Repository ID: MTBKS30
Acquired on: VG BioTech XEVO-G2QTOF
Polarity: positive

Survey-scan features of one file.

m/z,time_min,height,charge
139.076,4.30,7.2e2,-
584.229,4.30,3.9e2,1
679.300,4.30,3.8e2,1
858.381,4.30,3.6e2,-
372.207,4.30,4.4e2,-
610.306,4.31,9.0e2,-
596.175,4.31,5.0e2,-
449.104,4.31,5.8e2,-
340.152,4.31,6.9e2,2
679.308,4.31,4.2e2,-
186.956,4.31,3.9e2,-
842.350,4.32,6.6e2,-
130.966,4.33,4.5e2,-
449.113,4.34,5.2e2,-
475.218,4.34,4.8e2,-
169.978,4.34,4.3e2,-
254.155,4.35,6.3e2,-
987.485,4.35,4.1e2,-
141.091,4.35,5.5e2,-
441.300,4.35,5.3e2,-
592.298,4.35,4.8e2,-
137.094,4.35,6.5e2,-
487.271,4.36,3.6e2,-
933.267,4.36,5.3e2,-
372.210,4.36,4.2e2,-
416.271,4.36,3.7e2,-
423.287,4.36,3.5e2,-
169.975,4.36,4.8e2,-
254.151,4.36,4.7e2,-
210.156,4.37,5.6e2,-
441.309,4.37,3.7e2,-
186.956,4.37,4.5e2,-
405.129,4.37,8.0e2,-
149.131,4.37,4.1e2,-
585.238,4.37,8.5e2,1
449.107,4.37,5.2e2,-
469.257,4.37,7.2e2,-
134.104,4.38,4.9e2,-
416.257,4.38,3.5e2,-
585.248,4.38,7.0e2,-
626.294,4.38,1.0e3,1
469.252,4.39,3.7e2,-
169.082,4.39,5.4e2,-
257.190,4.39,5.0e2,-
158.002,4.40,6.3e2,-
435.155,4.41,5.7e2,-
627.308,4.41,4.2e2,-
239.179,4.41,4.6e2,-
257.188,4.41,4.1e2,-
141.091,4.41,5.1e2,-
483.241,4.41,4.5e2,-
375.239,4.41,3.9e2,-
435.160,4.42,6.0e2,2
933.247,4.43,6.7e2,-
409.166,4.43,5.0e2,-
934.270,4.43,7.7e2,-
163.038,4.43,3.7e2,-
213.183,4.43,4.2e2,-
549.214,4.43,3.6e2,-
251.129,4.44,9.6e2,-
935.276,4.44,3.5e2,-
177.055,4.44,4.2e2,-
371.206,4.45,9.5e2,-
186.957,4.45,3.9e2,-
233.119,4.45,4.2e2,-
469.150,4.45,5.3e2,-
549.208,4.45,3.7e2,-
211.169,4.45,4.9e2,-
426.158,4.45,4.4e2,-
606.289,4.45,3.6e2,-
851.309,4.46,3.9e2,-
177.055,4.46,5.8e2,-
934.255,4.46,4.7e2,-
426.152,4.46,5.2e2,-
158.003,4.46,7.0e2,-
128.951,4.46,6.6e2,-
112.018,4.46,4.9e2,-
933.278,4.47,7.1e2,-
711.279,4.48,4.4e2,-
192.147,4.48,5.4e2,-
371.213,4.48,5.1e2,-
583.225,4.48,3.6e2,-
409.162,4.49,6.8e2,-
137.097,4.49,7.2e2,-
851.313,4.49,3.7e2,-
192.144,4.50,5.8e2,-
459.226,4.50,3.6e2,-
112.018,4.50,4.0e2,-
186.957,4.50,3.8e2,-
381.135,4.51,3.5e2,-
459.219,4.51,8.3e2,-
169.977,4.51,6.2e2,-
595.310,4.51,4.2e2,-
594.312,4.52,1.0e3,1
233.120,4.52,7.1e2,-
205.125,4.52,4.3e2,-
233.117,4.52,7.4e2,-
194.163,4.52,7.3e2,-
590.281,4.52,4.2e2,-
251.129,4.53,7.1e2,-
109.102,4.54,6.1e2,-
186.955,4.54,3.5e2,-
648.213,4.54,4.9e2,-
739.341,4.54,4.1e2,-
209.155,4.54,3.8e2,-
739.356,4.54,4.1e2,-
576.313,4.55,9.8e2,-
551.235,4.55,9.1e2,1
567.219,4.55,3.8e2,-
625.302,4.55,5.8e2,-
648.211,4.55,4.0e2,-
411.182,4.56,5.7e2,-
233.119,4.56,7.4e2,-
135.119,4.56,5.1e2,-
167.072,4.56,4.8e2,-
551.228,4.57,3.6e2,-
405.129,4.57,3.6e2,-
549.219,4.57,9.8e2,-
163.113,4.57,3.5e2,-
551.241,4.57,4.5e2,-
163.042,4.57,3.5e2,-
551.218,4.57,3.9e2,-
177.055,4.58,6.6e2,-
607.286,4.58,4.1e2,-
594.303,4.58,4.1e2,-
583.221,4.58,1.0e3,-
153.128,4.58,5.3e2,-
110.020,4.58,4.6e2,-
167.070,4.59,5.0e2,-
593.300,4.60,6.4e2,-
547.201,4.60,4.8e2,1
404.188,4.60,9.3e2,-
112.016,4.60,4.7e2,-
565.215,4.60,3.5e2,-
547.205,4.61,5.4e2,-
283.170,4.61,4.2e2,-
125.096,4.61,4.0e2,-
125.060,4.61,3.7e2,-
158.006,4.61,4.6e2,-
286.638,4.61,9.5e2,2
339.108,4.61,3.6e2,-
606.285,4.62,5.5e2,-
549.208,4.62,5.1e2,-
593.292,4.62,9.9e2,-
277.632,4.62,6.3e2,-
278.127,4.62,4.5e2,-
295.645,4.62,3.8e2,-
611.310,4.62,3.9e2,-
573.274,4.62,3.6e2,-
611.290,4.63,8.4e2,-
593.276,4.63,3.7e2,-
423.108,4.63,5.6e2,-
572.269,4.64,9.7e2,-
572.289,4.64,4.8e2,-
119.086,4.64,6.8e2,-
594.318,4.64,1.0e3,-
505.208,4.64,7.8e2,-
423.250,4.65,3.7e2,-
595.308,4.65,3.8e2,-
576.301,4.65,8.8e2,1
236.142,4.65,3.9e2,-
425.304,4.65,3.5e2,-
610.303,4.65,7.2e2,-
158.003,4.65,6.0e2,-
577.314,4.65,3.5e2,-
425.314,4.66,3.9e2,-
112.019,4.66,4.0e2,-
175.148,4.66,1.0e3,1
441.296,4.66,4.4e2,-
632.214,4.66,3.9e2,-
505.201,4.66,3.7e2,-
609.286,4.67,7.3e2,-
186.957,4.67,3.6e2,-
253.147,4.67,3.7e2,-
441.304,4.67,9.3e2,-
423.297,4.67,4.6e2,-
169.976,4.68,5.1e2,-
405.279,4.68,3.5e2,-
345.243,4.68,3.6e2,-
327.235,4.71,5.3e2,-
342.154,4.71,8.2e2,2
365.142,4.71,7.0e2,-
719.317,4.71,6.4e2,-
409.170,4.71,5.5e2,1
435.254,4.71,5.5e2,1
139.075,4.71,4.5e2,-
316.212,4.71,4.1e2,-
552.233,4.71,9.0e2,1
567.231,4.71,5.5e2,-
453.262,4.71,6.0e2,-
267.177,4.71,4.5e2,-
185.080,4.71,4.1e2,-
754.334,4.71,3.5e2,-
552.242,4.71,7.1e2,-
421.187,4.71,4.2e2,-
739.352,4.72,6.1e2,-
327.229,4.72,4.3e2,-
569.243,4.72,4.2e2,-
143.070,4.72,5.0e2,-
552.253,4.72,4.5e2,-
137.094,4.73,4.7e2,-
719.307,4.73,3.6e2,-
739.323,4.73,3.5e2,-
738.346,4.73,9.2e2,-
753.320,4.74,7.8e2,-
502.266,4.74,9.3e2,1
137.096,4.74,6.1e2,-
610.312,4.74,5.2e2,1
186.957,4.74,4.0e2,-
403.176,4.75,6.5e2,-
169.978,4.75,4.2e2,-
502.262,4.75,7.8e2,-
177.054,4.76,5.4e2,-
569.257,4.76,4.4e2,-
502.267,4.76,8.0e2,-
487.264,4.76,4.4e2,-
459.214,4.77,4.6e2,-
487.278,4.77,3.8e2,-
425.302,4.77,3.5e2,-
427.163,4.77,3.5e2,-
570.249,4.77,6.9e2,1
435.245,4.78,4.4e2,-
590.285,4.78,4.2e2,-
285.185,4.78,4.1e2,-
1173.504,4.78,3.7e2,-
567.227,4.78,3.6e2,-
435.251,4.78,6.5e2,-
609.296,4.78,4.3e2,-
592.294,4.78,6.9e2,-
533.227,4.78,3.9e2,-
648.219,4.78,4.9e2,-
489.284,4.78,9.8e2,-
267.175,4.78,3.6e2,-
590.274,4.79,4.6e2,-
441.308,4.79,4.2e2,-
141.091,4.79,5.1e2,-
454.274,4.79,5.0e2,-
157.999,4.79,4.0e2,-
572.270,4.79,3.6e2,-
592.301,4.79,5.4e2,-
425.270,4.79,5.3e2,-
169.977,4.79,4.0e2,-
435.255,4.79,5.2e2,-
151.075,4.79,9.2e2,-
490.287,4.80,3.9e2,-
187.096,4.80,8.7e2,-
472.285,4.80,6.8e2,-
458.206,4.80,3.8e2,1
285.185,4.80,4.9e2,-
123.080,4.80,4.0e2,-
170.088,4.80,5.2e2,-
299.164,4.81,4.8e2,-
205.072,4.81,4.0e2,-
345.241,4.81,3.9e2,-
608.285,4.82,6.2e2,-
533.224,4.82,3.5e2,-
205.070,4.82,3.7e2,-
575.284,4.82,3.6e2,1
177.055,4.83,5.6e2,-
458.209,4.83,3.9e2,-
574.284,4.83,8.3e2,-
128.951,4.83,4.5e2,-
423.291,4.84,9.7e2,-
442.304,4.84,5.3e2,-
327.233,4.84,9.6e2,-
439.189,4.85,9.5e2,-
405.283,4.85,8.0e2,-
603.353,4.85,9.9e2,-
610.309,4.85,6.9e2,-
345.239,4.85,4.1e2,-
345.245,4.85,6.8e2,-
458.210,4.85,4.1e2,-
192.149,4.85,3.5e2,-
421.187,4.85,6.6e2,-
621.363,4.85,4.0e2,-
624.282,4.86,4.8e2,1
441.204,4.86,5.1e2,-
513.150,4.86,4.1e2,-
495.167,4.86,3.6e2,-
133.101,4.86,6.9e2,-
970.356,4.87,5.0e2,-
551.237,4.87,4.7e2,-
1068.520,4.87,4.0e2,-
441.215,4.87,9.8e2,-
499.182,4.87,7.4e2,-
176.152,4.87,6.7e2,-
939.421,4.87,4.9e2,-
648.197,4.87,3.8e2,1
956.396,4.87,5.6e2,-
919.442,4.87,3.5e2,-
512.136,4.87,8.2e2,-
971.362,4.87,3.6e2,-
971.345,4.88,3.8e2,-
918.448,4.88,9.4e2,-
955.396,4.88,9.2e2,-
934.470,4.88,3.7e2,-
513.141,4.88,5.7e2,-
481.206,4.88,6.5e2,-
648.208,4.88,4.6e2,-
591.286,4.88,4.4e2,-
955.378,4.89,5.2e2,-
249.089,4.89,4.2e2,-
956.413,4.89,4.1e2,-
970.340,4.89,3.5e2,-
457.211,4.89,5.1e2,-
593.306,4.89,7.0e2,-
610.291,4.89,4.0e2,-
610.300,4.90,7.0e2,-
917.445,4.90,7.5e2,-
535.243,4.90,4.8e2,-
512.143,4.90,4.5e2,-
301.187,4.90,5.2e2,-
609.295,4.90,1.0e3,-
567.220,4.90,4.1e2,-
484.271,4.90,3.5e2,-
442.304,4.91,3.9e2,-
301.180,4.91,3.7e2,-
592.284,4.91,8.4e2,-
505.200,4.91,5.2e2,-
173.154,4.91,4.1e2,-
505.291,4.91,4.5e2,-
547.204,4.91,7.9e2,-
585.238,4.91,7.1e2,1
591.283,4.91,6.9e2,-
365.141,4.91,5.4e2,-
610.291,4.91,3.5e2,-
177.054,4.92,5.0e2,-
606.274,4.92,3.7e2,-
128.949,4.92,3.7e2,-
469.264,4.92,3.7e2,1
177.057,4.92,3.7e2,-
442.303,4.92,7.3e2,-
567.217,4.92,4.7e2,-
157.160,4.92,3.5e2,-
467.242,4.92,5.7e2,-
169.977,4.92,4.4e2,-
328.240,4.92,4.1e2,-
565.209,4.93,7.1e2,-
345.243,4.93,9.1e2,-
549.216,4.93,6.4e2,1
309.226,4.93,3.6e2,-
425.163,4.93,4.1e2,-
365.148,4.93,4.9e2,-
484.274,4.94,4.3e2,-
567.226,4.94,4.5e2,-
423.288,4.94,8.9e2,-
365.139,4.94,6.5e2,-
467.247,4.95,4.1e2,1
636.297,4.95,5.5e2,-
811.354,4.95,4.4e2,-
567.235,4.95,4.6e2,-
811.342,4.96,6.3e2,-
128.951,4.96,4.6e2,-
110.020,4.96,5.5e2,-
645.376,4.97,5.0e2,-
576.298,4.97,7.6e2,-
267.175,4.97,5.3e2,-
608.285,4.97,5.2e2,-
424.294,4.97,9.0e2,-
425.268,4.97,8.9e2,-
567.228,4.97,5.7e2,-
552.232,4.97,5.2e2,-
299.241,4.98,5.5e2,-
552.243,4.98,4.4e2,-
409.273,4.98,4.1e2,-
424.287,4.98,5.0e2,-
533.225,4.98,4.8e2,-
812.334,4.98,3.7e2,-
576.311,4.98,4.5e2,-
807.418,4.98,9.6e2,1
645.367,4.98,8.4e2,-
536.237,4.98,8.3e2,-
881.391,4.98,3.8e2,-
453.266,4.98,7.3e2,-
789.411,4.99,5.4e2,-
812.354,4.99,3.6e2,-
193.157,4.99,3.6e2,-
112.018,4.99,4.8e2,-
646.365,4.99,3.9e2,-
794.358,4.99,3.5e2,-
309.223,4.99,1.0e3,-
607.277,4.99,1.0e3,1
251.181,4.99,4.7e2,1
440.194,4.99,4.3e2,-
285.629,4.99,4.2e2,-
299.238,4.99,7.2e2,-
127.039,4.99,7.1e2,-
460.320,4.99,4.7e2,-
187.060,4.99,1.0e3,-
420.184,4.99,6.6e2,-
205.071,4.99,1.0e3,-
455.278,4.99,6.5e2,-
537.234,4.99,5.0e2,-
826.415,4.99,4.9e2,-
533.218,4.99,3.8e2,-
281.225,4.99,3.5e2,-
109.029,4.99,3.5e2,-
167.070,5.00,4.2e2,-
130.967,5.00,4.2e2,-
755.326,5.00,5.0e2,-
